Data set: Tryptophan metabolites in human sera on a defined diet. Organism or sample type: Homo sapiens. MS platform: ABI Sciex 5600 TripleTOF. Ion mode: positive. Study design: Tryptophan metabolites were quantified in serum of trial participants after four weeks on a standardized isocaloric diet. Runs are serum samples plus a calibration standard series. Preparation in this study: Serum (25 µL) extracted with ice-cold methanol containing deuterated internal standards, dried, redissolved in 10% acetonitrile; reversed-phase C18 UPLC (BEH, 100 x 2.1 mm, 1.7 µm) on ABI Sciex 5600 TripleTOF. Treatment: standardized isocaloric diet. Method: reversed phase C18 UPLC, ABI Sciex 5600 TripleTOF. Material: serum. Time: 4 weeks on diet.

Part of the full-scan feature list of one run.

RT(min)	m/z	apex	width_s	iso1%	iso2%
7.55	182.979	6.3e1	23	-	-
7.55	138.000	5.7e1	18	-	-
7.55	239.262	5.6e1	67	-	-
7.55	152.085	5.6e1	14	-	-
7.55	108.971	4.5e1	14	-	-
7.59	267.150	3.3e2	14	-	-
7.59	177.105	2.7e2	11	-	-
7.59	187.078	2.6e2	11	-	-
7.59	111.090	2.3e2	12	-	-
7.59	139.088	2.1e2	9	-	-
7.59	123.066	1.7e2	23	-	-
7.59	130.098	1.7e2	11	-	-
7.59	151.126	1.6e2	16	-	-
7.59	181.141	1.6e2	18	-	-
7.59	149.073	1.3e2	25	-	-
7.59	200.094	1.3e2	14	-	-
7.59	100.941	1.2e2	23	-	-
7.59	123.127	1.2e2	14	-	-
7.59	188.075	1.0e2	11	-	-
7.59	201.027	9.1e1	23	-	-
7.59	172.992	7.2e1	30	-	-
7.59	346.297	6.8e1	14	-	-
7.59	79.004	4.9e1	28	-	-
7.63	223.157	1.2e2	46	-	-
7.63	283.203	1.1e2	23	-	-
7.63	165.081	7.2e1	23	-	-
7.63	147.058	4.0e1	37	-	-
7.67	151.090	3.9e2	14	-	-
7.67	141.104	3.6e2	9	-	-
7.67	95.093	2.1e2	12	-	-
7.67	171.012	1.5e2	28	-	-
7.67	111.126	1.0e2	23	-	-
7.67	105.077	9.4e1	7	-	-
7.67	125.106	8.9e1	28	-	-
7.67	235.156	8.2e1	14	-	-
7.67	285.162	7.2e1	23	-	-
7.67	243.152	6.7e1	18	-	-
7.71	155.122	3.7e2	7	-	-
7.71	207.123	9.2e1	41	-	-
7.74	175.994	1.6e2	25	-	-
7.74	132.078	1.4e2	39	-	-
7.74	129.984	9.0e1	14	-	-
7.74	102.962	8.1e1	39	-	-
7.74	68.998	6.6e1	37	-	-
7.78	241.170	1.1e2	39	-	-
7.78	155.061	8.9e1	14	-	-
7.78	116.081	6.3e1	30	-	-
7.78	91.510	5.8e1	21	-	-
7.78	96.052	5.4e1	53	-	-
7.78	142.101	5.1e1	23	-	-
7.78	81.058	4.1e1	18	-	-
7.82	239.152	3.5e2	14	-	-
7.82	172.113	1.8e2	14	-	-
7.82	189.147	1.6e2	11	-	-
7.82	172.996	1.6e2	21	-	-
7.82	413.315	1.4e2	18	-	-
7.82	172.009	1.4e2	18	-	-
7.82	201.094	1.2e2	21	-	-
7.82	158.131	1.2e2	18	-	-
7.82	251.209	9.7e1	14	-	-
7.82	135.958	9.2e1	48	-	-
7.82	282.310	7.4e1	18	-	-
7.82	132.113	7.0e1	32	-	-
7.82	134.083	6.1e1	28	-	-
7.82	217.885	5.2e1	18	-	-
7.86	311.182	3.4e2	9	-	-
7.86	97.973	3.1e2	48	-	-
7.86	182.981	1.1e2	18	-	-
7.86	235.121	1.0e2	55	-	-
7.86	138.991	1.0e2	14	-	-
7.86	161.112	9.8e1	14	-	-
7.86	279.151	9.8e1	32	-	-
7.86	75.049	3.7e1	32	-	-
7.86	83.056	3.5e1	23	-	-
7.90	124.976	5.9e2	39	-	-
7.90	197.136	5.8e2	14	-	-
7.90	391.332	4.8e2	11	25	-
7.90	479.339	4.7e2	18	-	-
7.90	352.353	4.2e2	14	-	-
7.90	121.111	2.4e2	11	-	-
7.90	220.204	2.4e2	11	-	-
7.90	129.081	2.2e2	11	-	-
7.90	117.969	2.0e2	18	-	-
7.90	269.167	2.0e2	9	-	-
7.90	239.117	1.9e2	21	-	-
7.90	120.093	1.9e2	16	-	-
7.90	165.107	1.5e2	41	-	-
7.90	167.933	1.5e2	23	-	-
7.90	104.017	1.4e2	39	-	-
7.90	465.495	1.4e2	39	-	-
7.90	314.191	1.4e2	18	-	-
7.90	271.295	1.3e2	9	-	-
7.90	97.072	1.2e2	14	-	-
7.90	103.965	1.1e2	16	-	-
7.90	128.080	1.1e2	11	-	-
7.90	170.136	1.0e2	23	-	-
7.90	277.176	1.0e2	14	-	-
7.90	146.074	6.2e1	14	-	-
7.90	302.176	6.0e1	23	-	-
7.90	82.020	5.8e1	30	-	-
7.90	115.951	5.6e1	23	-	-
7.90	124.052	4.9e1	9	-	-
7.90	191.954	4.8e1	14	-	-
7.94	55.011	2.7e2	39	-	-
7.94	56.053	1.4e2	41	-	-
7.94	241.133	1.2e2	14	-	-
7.94	72.086	4.7e1	44	-	-
7.94	81.943	4.6e1	60	-	-
7.94	154.982	4.3e1	37	-	-
7.97	241.176	1.1e2	12	-	-
7.97	137.076	6.5e1	23	-	-
8.01	55.937	2.2e2	28	-	-
8.01	175.057	1.2e2	23	-	-
8.01	67.032	7.8e1	16	-	-
8.05	109.109	4.4e2	9	-	-
8.05	157.982	3.3e2	7	-	-
8.05	158.017	2.0e2	14	-	-
8.05	142.979	1.9e2	21	-	-
8.05	101.971	1.8e2	9	-	-
8.05	149.073	1.8e2	7	-	-
8.05	141.005	1.6e2	30	-	-
8.05	125.975	1.3e2	18	-	-
8.05	108.971	1.2e2	18	-	-
8.05	257.166	1.1e2	37	-	-
8.05	355.150	8.6e1	18	-	-
8.13	213.134	3.1e2	16	-	-
8.13	151.090	2.0e2	23	-	-
8.13	223.117	1.5e2	18	-	-
8.13	191.089	1.2e2	7	-	-
8.13	228.154	1.1e2	18	-	-
8.13	172.993	8.4e1	32	-	-
8.13	197.103	8.2e1	14	-	-
8.13	141.082	6.8e1	25	-	-
8.13	271.145	5.5e1	23	-	-
8.13	303.917	5.3e1	23	-	-
8.17	227.152	3.3e2	18	-	-
8.17	139.088	1.9e2	9	-	-
8.17	135.129	1.6e2	11	-	-
8.17	311.179	1.6e2	11	-	-
8.17	163.127	1.2e2	9	-	-
8.17	245.166	1.0e2	11	-	-
8.17	157.100	8.5e1	69	-	-
8.17	182.102	6.6e1	18	-	-
8.17	111.973	6.4e1	18	-	-
8.20	181.139	3.6e2	14	-	-
8.20	195.155	1.6e2	25	-	-
8.20	155.094	9.8e1	39	-	-
8.24	177.108	3.6e2	9	-	-
8.24	281.166	3.2e2	18	-	-
8.24	152.121	2.7e2	14	-	-
8.24	151.126	2.1e2	11	-	-
8.24	133.113	1.5e2	9	-	-
8.24	139.052	7.3e1	14	-	-
8.24	279.151	6.6e1	12	-	-
8.24	121.075	6.0e1	14	-	-
8.24	213.170	4.7e1	18	-	-
8.28	269.203	5.3e2	14	-	-
8.28	327.216	4.0e2	14	-	-
8.28	239.115	2.8e2	18	-	-
8.28	449.324	2.4e2	14	-	-
8.28	305.190	2.1e2	21	-	-
8.28	141.001	2.0e2	23	-	-
8.28	150.141	1.7e2	16	-	-
8.28	85.948	1.4e2	23	-	-
8.28	367.342	1.1e2	39	-	-
8.28	163.091	1.0e2	12	-	-
8.28	99.957	9.0e1	113	-	-
8.28	186.003	6.2e1	7	-	-
8.28	209.098	5.8e1	18	-	-
8.28	181.100	5.4e1	18	-	-
8.28	297.167	5.2e1	18	-	-
8.28	113.115	5.2e1	18	-	-
8.28	282.310	5.1e1	23	-	-
8.28	112.085	4.2e1	18	-	-
8.32	267.151	4.0e2	32	-	-
8.32	69.998	1.8e2	16	-	-
8.32	270.311	8.2e1	16	-	-
8.32	241.129	7.7e1	18	-	-
8.32	85.001	7.3e1	69	-	-
8.32	113.069	5.6e1	32	-	-
8.32	104.078	4.8e1	14	-	-
8.36	121.112	3.8e2	7	-	-
8.36	293.169	2.2e2	18	-	-
8.36	369.393	2.1e2	18	-	-
8.36	171.016	1.8e2	18	-	-
8.36	111.126	1.4e2	11	-	-
8.36	93.078	1.3e2	11	-	-
8.36	97.108	9.2e1	11	-	-
8.36	133.942	8.6e1	18	-	-
8.36	202.126	7.9e1	12	-	-
8.40	61.011	9.9e1	143	-	-
8.40	178.141	4.8e1	32	-	-
8.43	113.973	5.8e2	18	-	-
8.43	215.148	3.5e2	30	-	-
8.47	309.260	2.0e2	18	-	-
8.47	123.110	6.7e1	34	-	-
8.55	300.177	3.9e2	14	-	-
8.55	97.072	3.1e2	14	-	-
8.55	79.060	1.1e2	16	-	-
8.55	91.511	4.5e1	25	-	-
